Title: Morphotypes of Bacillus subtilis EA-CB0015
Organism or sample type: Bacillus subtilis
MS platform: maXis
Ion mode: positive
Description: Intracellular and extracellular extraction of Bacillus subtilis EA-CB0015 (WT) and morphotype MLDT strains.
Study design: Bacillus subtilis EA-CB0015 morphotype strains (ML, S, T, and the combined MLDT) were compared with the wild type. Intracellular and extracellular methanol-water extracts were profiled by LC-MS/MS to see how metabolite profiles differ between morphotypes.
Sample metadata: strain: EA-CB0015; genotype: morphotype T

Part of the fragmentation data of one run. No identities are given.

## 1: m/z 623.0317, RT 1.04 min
#Mass,rel_int
287.950,0.047
289.942,0.073
290.925,0.046
291.942,0.044
311.950,0.041
331.952,0.103
333.951,0.047
351.960,0.068
353.955,0.059
393.970,0.222
395.965,0.041
413.977,0.118
415.973,0.165
455.988,0.191
457.984,0.068
475.994,0.248
477.990,0.398
540.007,1.000
541.011,0.124
558.019,0.373
559.016,0.037
623.033,0.992

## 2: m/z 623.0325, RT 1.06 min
#Mass,rel_int
125.994,0.039
287.945,0.040
289.941,0.072
331.952,0.106
351.958,0.095
353.953,0.050
373.967,0.042
393.971,0.223
395.965,0.044
413.977,0.139
415.971,0.145
455.986,0.191
457.983,0.056
475.991,0.246
477.988,0.418
478.986,0.046
540.005,0.990
541.009,0.139
558.015,0.349
623.032,1.000

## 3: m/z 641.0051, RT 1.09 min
#Mass,rel_int
185.042,0.104
247.923,0.079
333.169,0.085
350.949,0.089
582.000,0.220
602.022,1.000
603.021,0.116
637.983,0.103

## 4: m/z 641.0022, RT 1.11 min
#Mass,rel_int
266.149,0.052
287.040,0.052
477.980,0.051
562.030,0.053
582.000,0.056
602.026,1.000
637.972,0.083

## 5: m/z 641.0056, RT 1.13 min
#Mass,rel_int
110.099,0.064
289.887,0.062
331.214,0.054
332.229,0.055
371.973,0.065
373.976,0.053
381.199,0.054
414.977,0.058
435.862,0.059
455.991,0.078
457.854,0.055
524.966,0.055
540.019,0.055
602.023,1.000
603.031,0.160
620.958,0.067
622.017,0.116
622.070,0.056

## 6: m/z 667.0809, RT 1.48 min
#Mass,rel_int
202.024,0.045
204.981,0.056
223.083,0.046
250.976,0.077
269.127,0.049
457.965,0.046
477.993,0.144
533.138,0.046
540.005,0.086
602.028,0.071
621.857,0.045
621.932,0.085
622.026,1.000
623.043,0.232
631.346,0.058

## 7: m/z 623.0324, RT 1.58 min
#Mass,rel_int
125.993,0.044
269.936,0.054
289.943,0.080
290.925,0.055
291.936,0.049
331.953,0.123
351.959,0.105
353.954,0.057
373.963,0.055
393.970,0.274
395.965,0.043
413.975,0.156
415.972,0.143
455.987,0.237
457.979,0.059
475.992,0.246
477.988,0.406
478.987,0.054
540.005,1.000
541.007,0.111
558.017,0.351
623.032,0.857

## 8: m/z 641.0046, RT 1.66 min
#Mass,rel_int
328.013,0.045
350.952,0.052
393.978,0.050
404.957,0.045
435.947,0.042
455.996,0.055
507.970,0.052
540.005,0.078
540.970,0.046
582.012,0.080
601.940,0.056
602.021,1.000
603.025,0.092
631.005,0.048

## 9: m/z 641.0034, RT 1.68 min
#Mass,rel_int
318.083,0.064
368.146,0.059
486.845,0.064
518.006,0.135
518.040,0.084
540.027,0.055
561.998,0.083
578.962,0.057
582.012,0.063
602.022,1.000
603.023,0.179
619.941,0.053

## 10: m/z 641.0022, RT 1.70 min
#Mass,rel_int
233.010,0.055
364.943,0.043
455.977,0.064
456.355,0.049
460.981,0.054
478.978,0.040
480.465,0.055
487.405,0.050
518.001,0.123
518.910,0.040
519.997,0.075
561.987,0.053
582.013,0.115
601.873,0.046
602.019,1.000
603.026,0.147
604.001,0.040
632.010,0.043

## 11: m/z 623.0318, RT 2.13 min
#Mass,rel_int
287.945,0.044
289.944,0.075
291.939,0.052
329.957,0.049
331.952,0.124
333.950,0.047
351.959,0.092
353.955,0.047
373.962,0.045
393.970,0.237
395.963,0.051
413.976,0.168
415.971,0.145
455.986,0.182
457.982,0.057
475.993,0.250
477.989,0.405
478.989,0.042
540.006,1.000
541.007,0.143
558.016,0.342
623.032,0.802

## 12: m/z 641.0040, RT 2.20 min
#Mass,rel_int
125.997,0.105
308.140,0.061
311.946,0.066
418.871,0.059
421.086,0.060
453.961,0.062
528.209,0.072
539.990,0.127
562.014,0.063
582.024,0.113
602.023,1.000
603.013,0.124
637.974,0.073

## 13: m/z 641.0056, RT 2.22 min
#Mass,rel_int
184.970,0.051
208.948,0.053
209.971,0.049
333.929,0.047
435.975,0.056
442.870,0.043
477.992,0.060
492.938,0.043
513.133,0.051
518.018,0.070
582.015,0.234
601.883,0.044
602.022,1.000
603.022,0.148
623.043,0.057
635.984,0.060
641.003,0.111

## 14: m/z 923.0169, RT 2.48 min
#Mass,rel_int
301.073,1.000
302.077,0.123
303.072,0.062
622.043,0.041
644.021,0.032
923.011,0.260

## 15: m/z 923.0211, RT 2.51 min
#Mass,rel_int
301.021,0.038
301.072,1.000
302.074,0.139
303.069,0.085
923.019,0.109

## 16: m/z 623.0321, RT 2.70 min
#Mass,rel_int
269.937,0.050
287.947,0.052
289.942,0.075
290.928,0.052
329.956,0.050
331.952,0.128
351.961,0.098
353.955,0.054
391.974,0.042
393.970,0.255
395.964,0.051
413.976,0.150
415.971,0.150
455.985,0.221
457.982,0.073
475.993,0.232
477.988,0.389
478.987,0.049
540.006,1.000
541.008,0.113
558.017,0.328
623.031,0.907

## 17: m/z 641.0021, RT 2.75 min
#Mass,rel_int
129.105,0.053
214.036,0.065
233.082,0.052
316.176,0.064
413.960,0.051
455.993,0.110
500.170,0.060
519.948,0.061
539.996,0.055
541.008,0.061
582.022,0.098
600.635,0.054
601.972,0.124
602.027,1.000
603.042,0.065

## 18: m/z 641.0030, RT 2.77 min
#Mass,rel_int
100.971,0.068
110.098,0.075
129.110,0.102
188.007,0.080
271.115,0.071
277.015,0.074
290.925,0.098
295.122,0.068
300.942,0.091
309.149,0.097
375.965,0.080
411.883,0.068
449.149,0.074
457.985,0.080
498.798,0.069
519.001,0.069
582.011,0.112
601.961,0.125
602.022,1.000
603.005,0.101
603.039,0.123
622.035,0.081

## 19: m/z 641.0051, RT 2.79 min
#Mass,rel_int
180.082,0.060
204.081,0.075
220.058,0.055
226.105,0.069
244.924,0.056
250.981,0.060
271.924,0.071
271.972,0.059
318.024,0.060
405.138,0.055
427.959,0.074
524.341,0.055
542.999,0.063
582.022,0.082
582.161,0.065
601.932,0.087
602.024,1.000
603.023,0.268
604.024,0.066
637.993,0.063

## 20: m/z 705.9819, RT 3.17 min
#Mass,rel_int
162.067,0.059
185.063,0.059
211.032,0.060
214.033,0.103
242.118,0.080
248.084,0.138
326.173,0.059
341.141,0.075
342.174,0.106
391.153,0.081
426.204,0.059
505.140,0.064
555.895,0.074
570.550,0.082
581.252,0.063
602.019,0.202
622.036,0.069
624.546,0.063
643.957,0.192
644.009,1.000
645.015,0.286
705.980,0.412

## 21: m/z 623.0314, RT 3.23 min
#Mass,rel_int
287.948,0.048
289.944,0.092
290.927,0.047
311.945,0.046
329.958,0.051
331.952,0.125
351.959,0.091
353.953,0.048
373.963,0.044
393.968,0.230
413.976,0.155
415.970,0.168
455.985,0.207
457.982,0.079
475.992,0.255
477.988,0.396
478.986,0.045
540.006,1.000
541.007,0.122
558.017,0.342
559.021,0.047
623.032,0.832

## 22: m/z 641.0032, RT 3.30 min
#Mass,rel_int
156.003,0.053
215.110,0.062
263.023,0.079
279.073,0.057
286.167,0.067
299.985,0.046
306.706,0.046
311.946,0.057
356.970,0.056
359.217,0.049
381.198,0.052
393.978,0.048
436.871,0.052
488.503,0.067
517.982,0.087
562.019,0.073
582.013,0.104
602.019,1.000
602.986,0.067
603.018,0.112
603.058,0.058
637.981,0.075

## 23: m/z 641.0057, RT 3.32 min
#Mass,rel_int
102.055,0.051
157.002,0.066
223.039,0.051
313.108,0.051
331.947,0.066
379.849,0.062
455.980,0.065
468.908,0.052
478.000,0.085
493.689,0.068
538.003,0.093
539.984,0.122
541.990,0.076
582.018,0.094
583.047,0.065
601.854,0.051
602.021,1.000
603.036,0.113
604.041,0.055
632.194,0.059
637.954,0.056
640.996,0.138

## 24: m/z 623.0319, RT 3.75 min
#Mass,rel_int
269.936,0.056
287.947,0.055
289.942,0.089
290.925,0.059
291.936,0.055
331.952,0.119
333.949,0.049
351.957,0.087
353.956,0.050
373.962,0.053
393.969,0.227
413.974,0.147
415.971,0.160
455.986,0.201
457.982,0.065
475.993,0.224
477.988,0.393
478.990,0.044
540.005,1.000
541.009,0.120
558.017,0.358
623.032,0.862

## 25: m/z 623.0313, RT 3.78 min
#Mass,rel_int
269.936,0.050
287.947,0.049
289.941,0.071
290.926,0.050
291.938,0.045
331.953,0.116
351.961,0.091
353.951,0.046
373.963,0.049
393.970,0.232
395.965,0.045
413.978,0.146
415.971,0.148
455.986,0.204
457.984,0.056
475.993,0.252
477.989,0.380
540.006,1.000
541.009,0.116
558.017,0.342
559.019,0.044
623.033,0.880

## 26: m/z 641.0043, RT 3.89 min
#Mass,rel_int
129.090,0.066
143.051,0.066
155.046,0.063
168.978,0.062
290.917,0.086
334.942,0.066
346.109,0.076
393.969,0.099
428.869,0.072
475.006,0.068
518.004,0.091
538.009,0.144
540.002,0.056
540.987,0.064
581.964,0.072
582.032,0.071
601.932,0.094
602.024,1.000
603.014,0.184
604.029,0.057
637.989,0.076
641.008,0.083

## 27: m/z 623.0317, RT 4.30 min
#Mass,rel_int
269.935,0.045
287.947,0.051
289.944,0.061
291.937,0.048
331.952,0.126
333.950,0.041
351.959,0.093
353.956,0.050
373.963,0.040
393.968,0.263
413.977,0.148
415.972,0.144
455.985,0.194
457.982,0.056
475.993,0.220
477.988,0.384
478.986,0.053
540.005,1.000
541.007,0.121
558.017,0.317
559.017,0.041
623.032,0.882

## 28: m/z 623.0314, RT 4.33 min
#Mass,rel_int
269.937,0.050
287.945,0.043
289.943,0.084
311.950,0.040
331.951,0.092
333.948,0.038
351.961,0.090
352.942,0.039
353.955,0.042
393.969,0.237
395.966,0.051
413.975,0.135
415.972,0.145
455.988,0.208
457.981,0.069
475.991,0.218
477.988,0.392
478.985,0.063
540.005,1.000
541.007,0.129
558.016,0.335
623.031,0.901

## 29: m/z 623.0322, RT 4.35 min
#Mass,rel_int
269.936,0.046
287.946,0.047
289.942,0.088
290.927,0.043
291.936,0.040
331.952,0.114
333.949,0.038
351.956,0.079
393.968,0.233
395.963,0.045
413.975,0.143
415.972,0.146
455.986,0.214
457.982,0.077
475.992,0.201
477.988,0.406
478.990,0.055
540.005,1.000
541.007,0.103
558.016,0.367
559.019,0.045
623.031,0.931

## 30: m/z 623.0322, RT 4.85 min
#Mass,rel_int
289.944,0.073
311.945,0.044
329.958,0.040
331.953,0.128
333.948,0.042
351.962,0.067
353.955,0.051
373.961,0.047
393.970,0.277
395.965,0.045
413.975,0.144
415.971,0.155
455.986,0.215
457.983,0.072
475.993,0.211
477.988,0.411
478.988,0.053
540.005,1.000
541.007,0.114
558.016,0.320
559.020,0.046
623.031,0.857

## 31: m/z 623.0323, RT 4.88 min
#Mass,rel_int
248.980,0.037
287.948,0.055
289.943,0.056
290.925,0.040
329.958,0.038
331.953,0.131
351.959,0.084
353.956,0.046
373.961,0.037
393.969,0.233
395.967,0.040
413.974,0.139
415.971,0.128
455.985,0.204
457.981,0.040
475.994,0.217
477.988,0.409
478.987,0.047
540.005,1.000
541.009,0.138
558.016,0.341
623.033,0.997

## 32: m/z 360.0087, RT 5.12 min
#Mass,rel_int
95.090,0.178
102.092,0.115
105.073,0.095
106.053,0.559
109.108,0.366
119.096,0.117
139.078,0.093
146.121,0.154
147.117,0.177
212.239,0.526
217.208,0.093
254.218,0.144
256.230,0.129
256.262,0.813
262.999,0.107
271.186,0.095
294.251,0.106
300.288,1.000
301.299,0.156
302.155,0.098
340.236,0.096
344.310,0.134

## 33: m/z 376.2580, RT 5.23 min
#Mass,rel_int
102.093,0.022
125.074,0.094
191.117,0.022
201.842,0.022
202.108,0.025
208.143,0.074
208.230,0.022
209.127,0.221
210.108,0.024
218.130,0.076
219.114,0.035
219.132,0.037
246.920,0.021
275.176,0.117
292.201,0.345
293.185,0.197
294.174,0.028
294.205,0.025
302.185,0.339
303.182,0.060
358.250,0.031
376.256,1.000

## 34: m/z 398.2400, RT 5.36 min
#Mass,rel_int
110.979,0.047
117.966,0.059
131.985,0.076
133.975,0.127
158.973,0.057
165.021,0.047
171.082,0.056
187.075,0.059
197.064,0.052
238.970,0.067
245.941,0.046
248.969,0.049
260.954,0.048
289.909,0.053
301.031,0.051
317.208,0.059
331.956,0.054
336.948,0.071
338.983,0.055
355.115,0.060
395.035,0.050
398.237,1.000

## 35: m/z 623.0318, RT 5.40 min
#Mass,rel_int
287.945,0.040
289.943,0.058
291.938,0.039
329.956,0.057
331.952,0.120
333.946,0.042
351.960,0.079
353.956,0.052
373.965,0.052
393.969,0.188
413.975,0.136
415.971,0.147
455.986,0.169
457.984,0.055
475.992,0.222
477.988,0.423
540.005,1.000
541.011,0.115
558.016,0.335
559.018,0.051
623.032,0.986

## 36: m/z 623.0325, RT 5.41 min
#Mass,rel_int
289.942,0.083
291.939,0.056
329.956,0.056
331.952,0.126
351.959,0.100
353.956,0.068
373.964,0.042
393.968,0.281
395.969,0.047
411.981,0.042
413.975,0.159
415.971,0.151
455.987,0.193
457.984,0.090
475.993,0.256
477.988,0.417
478.985,0.054
540.006,1.000
541.008,0.124
558.016,0.327
559.019,0.042
623.032,0.828

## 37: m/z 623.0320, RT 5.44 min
#Mass,rel_int
125.994,0.052
269.938,0.062
289.941,0.088
290.926,0.046
329.957,0.054
331.953,0.148
333.948,0.061
351.960,0.105
353.954,0.061
393.971,0.245
395.968,0.047
413.975,0.161
415.971,0.165
455.986,0.224
457.982,0.061
475.994,0.270
477.989,0.407
478.986,0.047
540.006,1.000
541.008,0.122
558.016,0.357
623.033,0.901

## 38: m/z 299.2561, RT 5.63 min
#Mass,rel_int
108.089,0.057
157.106,0.057
164.050,0.048
175.038,0.056
185.051,0.052
202.105,0.079
207.174,0.051
214.988,0.073
220.890,0.062
239.986,0.065
241.051,0.061
256.266,0.069
257.251,0.060
272.985,0.058
282.219,0.049
282.279,1.000
283.249,0.063
283.280,0.165
284.294,0.155
297.324,0.052

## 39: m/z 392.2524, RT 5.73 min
#Mass,rel_int
102.093,0.051
123.060,0.065
124.045,0.036
207.112,0.822
208.115,0.150
224.139,0.658
225.136,0.116
290.186,0.092
291.175,0.041
308.196,1.000
309.198,0.224
318.180,0.047
374.242,0.294
375.243,0.133
392.257,0.039

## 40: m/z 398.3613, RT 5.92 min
#Mass,rel_int
102.086,0.035
115.958,0.042
133.021,0.033
133.974,0.089
247.933,0.038
298.968,0.032
313.269,0.033
331.957,0.036
336.324,1.000
337.324,0.191
338.336,0.031
380.350,0.148
381.357,0.080
398.360,0.802

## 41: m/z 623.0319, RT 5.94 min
#Mass,rel_int
269.936,0.047
289.943,0.086
290.924,0.049
291.941,0.053
331.953,0.114
351.960,0.102
353.955,0.045
373.959,0.049
393.969,0.225
395.962,0.047
413.976,0.156
415.971,0.145
455.985,0.235
457.981,0.066
475.992,0.228
477.989,0.396
478.990,0.052
540.005,1.000
541.008,0.124
558.015,0.370
559.018,0.043
623.032,0.870

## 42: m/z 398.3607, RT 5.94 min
#Mass,rel_int
115.963,0.191
133.974,0.224
142.943,0.082
146.123,0.080
151.982,0.086
172.951,0.069
196.992,0.082
232.925,0.066
240.077,0.069
240.217,0.074
249.067,0.061
253.041,0.074
263.022,0.067
296.298,0.328
297.297,0.206
299.255,0.090
329.958,0.078
336.326,0.624
337.330,0.149
347.218,0.062
380.340,0.073
398.359,1.000

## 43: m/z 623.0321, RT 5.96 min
#Mass,rel_int
269.935,0.046
289.943,0.083
290.926,0.044
291.938,0.044
311.947,0.049
331.951,0.127
351.959,0.096
353.953,0.046
373.966,0.064
393.970,0.238
395.965,0.049
413.975,0.152
415.973,0.122
455.986,0.163
457.983,0.072
475.990,0.236
477.988,0.419
478.986,0.047
540.005,1.000
541.008,0.106
558.016,0.320
623.031,0.847

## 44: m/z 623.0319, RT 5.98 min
#Mass,rel_int
125.994,0.050
287.947,0.050
289.944,0.064
291.938,0.054
309.952,0.045
331.951,0.107
333.948,0.054
351.959,0.097
353.951,0.047
393.969,0.242
395.966,0.050
413.978,0.146
415.970,0.167
455.985,0.230
457.981,0.080
475.995,0.197
477.989,0.442
540.005,1.000
541.007,0.107
558.015,0.299
559.014,0.049
623.032,0.856

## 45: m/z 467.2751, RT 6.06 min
#Mass,rel_int
95.088,0.061
98.989,0.218
109.108,0.033
116.999,0.044
155.012,1.000
156.017,0.075
229.046,0.065
239.232,0.075
257.240,0.039
313.235,0.060
313.271,0.652
314.272,0.164
315.283,0.030

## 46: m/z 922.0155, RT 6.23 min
#Mass,rel_int
153.059,0.030
163.024,0.034
208.967,0.029
302.876,0.033
631.102,0.027
644.004,0.168
645.025,0.059
655.014,0.027
662.352,0.033
789.994,0.037
922.014,1.000

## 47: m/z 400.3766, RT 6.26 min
#Mass,rel_int
102.096,0.030
338.340,0.904
339.344,0.203
382.366,0.081
400.376,1.000

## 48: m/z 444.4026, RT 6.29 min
#Mass,rel_int
102.098,0.029
132.105,0.127
133.102,0.021
146.120,0.089
147.119,0.031
201.009,0.027
205.044,0.021
247.036,0.027
278.276,0.022
284.259,0.021
295.319,0.021
304.212,0.021
338.340,0.564
339.345,0.165
340.341,0.025
350.871,0.026
356.350,0.021
382.368,0.688
383.362,0.221
385.345,0.023
426.390,0.054
444.401,1.000

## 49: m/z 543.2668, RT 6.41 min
#Mass,rel_int
102.093,0.043
107.051,0.049
193.034,0.041
193.082,0.042
198.974,1.000
233.002,0.052
256.258,0.096
283.248,0.100
285.128,0.040
294.835,0.054
303.289,0.059
306.954,0.042
311.292,0.094
330.014,0.044
373.056,0.046
451.160,0.056
451.217,0.655
452.225,0.285
453.214,0.055
543.263,0.183

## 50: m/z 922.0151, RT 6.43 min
#Mass,rel_int
301.139,0.343
302.136,0.071
334.114,0.038
435.854,0.041
458.841,0.033
520.824,0.036
537.203,0.034
625.254,0.033
635.889,0.033
644.028,0.038
719.232,0.034
763.239,0.043
789.991,0.069
922.017,1.000

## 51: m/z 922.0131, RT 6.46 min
#Mass,rel_int
244.890,0.029
274.160,0.029
301.143,0.074
345.135,0.028
385.174,0.031
414.020,0.032
540.034,0.033
551.491,0.025
677.999,0.028
688.972,0.033
791.005,0.026
922.011,1.000

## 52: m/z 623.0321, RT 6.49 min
#Mass,rel_int
269.936,0.059
287.947,0.051
289.942,0.062
309.954,0.047
329.957,0.040
331.952,0.132
333.949,0.044
351.957,0.076
353.953,0.055
373.963,0.043
393.968,0.220
395.965,0.042
413.975,0.176
415.971,0.128
455.985,0.208
457.982,0.077
475.994,0.257
477.989,0.429
540.006,1.000
541.008,0.110
558.016,0.328
623.032,0.869

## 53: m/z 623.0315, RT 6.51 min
#Mass,rel_int
245.937,0.054
269.936,0.047
287.946,0.049
289.942,0.074
290.929,0.051
331.954,0.126
333.947,0.063
351.961,0.070
353.955,0.059
393.969,0.274
395.966,0.052
413.977,0.149
415.970,0.163
455.986,0.216
457.978,0.064
475.993,0.261
477.988,0.444
478.989,0.048
540.006,1.000
541.007,0.142
558.017,0.361
623.033,0.961

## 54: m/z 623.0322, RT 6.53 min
#Mass,rel_int
269.938,0.041
287.947,0.047
289.940,0.065
290.927,0.049
291.938,0.049
331.952,0.120
349.963,0.040
351.960,0.097
393.970,0.224
395.967,0.041
413.975,0.137
415.971,0.159
455.987,0.191
457.983,0.065
475.992,0.209
477.988,0.380
478.993,0.042
540.006,1.000
541.010,0.093
558.017,0.280
559.022,0.040
623.032,0.959

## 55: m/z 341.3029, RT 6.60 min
#Mass,rel_int
95.092,0.089
106.053,1.000
109.106,0.055
252.267,0.054
280.236,0.031
280.264,0.141
326.261,0.089
327.249,0.043

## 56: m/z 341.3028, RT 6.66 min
#Mass,rel_int
95.090,0.056
106.052,0.126
109.104,0.134
111.087,0.060
150.139,0.057
156.176,0.052
159.146,0.049
172.168,0.058
174.021,0.048
174.188,0.104
187.167,0.054
224.050,0.063
230.246,0.176
258.095,0.051
265.251,0.053
283.270,0.056
285.267,0.048
286.277,0.050
298.338,0.054
324.159,0.049
339.198,0.058
341.304,1.000

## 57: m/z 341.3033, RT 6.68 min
#Mass,rel_int
95.090,0.073
99.082,0.051
106.053,0.070
123.108,0.052
141.059,0.049
154.940,0.058
155.142,0.051
162.950,0.051
167.150,0.048
173.078,0.046
193.105,0.058
213.005,0.054
230.242,0.102
282.180,0.051
283.256,0.117
285.276,0.096
297.174,0.051
341.305,1.000

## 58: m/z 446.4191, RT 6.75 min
#Mass,rel_int
132.102,0.139
146.122,0.033
235.191,0.030
296.331,0.067
297.330,0.037
297.349,0.044
300.263,0.034
340.365,0.059
341.359,0.042
342.357,0.033
384.327,0.068
384.381,0.951
385.386,0.317
386.392,0.084
444.345,0.030
446.417,1.000

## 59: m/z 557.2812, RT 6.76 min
#Mass,rel_int
181.079,0.058
198.974,1.000
199.978,0.064
200.983,0.077
214.995,0.060
216.985,0.085
247.014,0.056
283.257,0.095
284.268,0.059
300.295,0.067
301.290,0.061
312.179,0.057
333.979,0.057
339.197,0.056
341.301,0.063
465.171,0.079
465.233,0.867
466.240,0.184
555.290,0.063

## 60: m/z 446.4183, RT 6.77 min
#Mass,rel_int
132.100,0.136
146.121,0.107
157.062,0.045
169.107,0.044
171.114,0.049
175.038,0.046
188.074,0.044
209.964,0.080
233.148,0.050
283.087,0.059
289.001,0.047
340.347,0.050
384.383,0.602
385.255,0.049
385.383,0.245
389.302,0.045
403.258,0.050
446.421,1.000

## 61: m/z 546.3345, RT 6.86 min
#Mass,rel_int
195.001,0.033
263.050,0.067
319.109,0.429
320.113,0.079
375.170,1.000
376.175,0.234
377.179,0.035
431.230,0.203
432.235,0.056
487.291,0.033

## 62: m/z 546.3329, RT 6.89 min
#Mass,rel_int
263.046,0.110
264.054,0.034
319.106,0.363
320.106,0.080
375.171,1.000
376.172,0.130
431.234,0.240
432.233,0.063
487.298,0.048

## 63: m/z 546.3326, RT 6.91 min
#Mass,rel_int
151.079,0.046
176.997,0.050
194.979,0.130
195.003,0.120
263.047,0.143
319.106,0.521
320.108,0.137
355.317,0.057
358.232,0.052
370.250,0.049
372.236,0.066
375.169,1.000
376.172,0.236
377.172,0.053
384.240,0.047
402.262,0.090
431.230,0.179
432.233,0.076
487.285,0.119
494.016,0.063
499.264,0.055
509.284,0.103
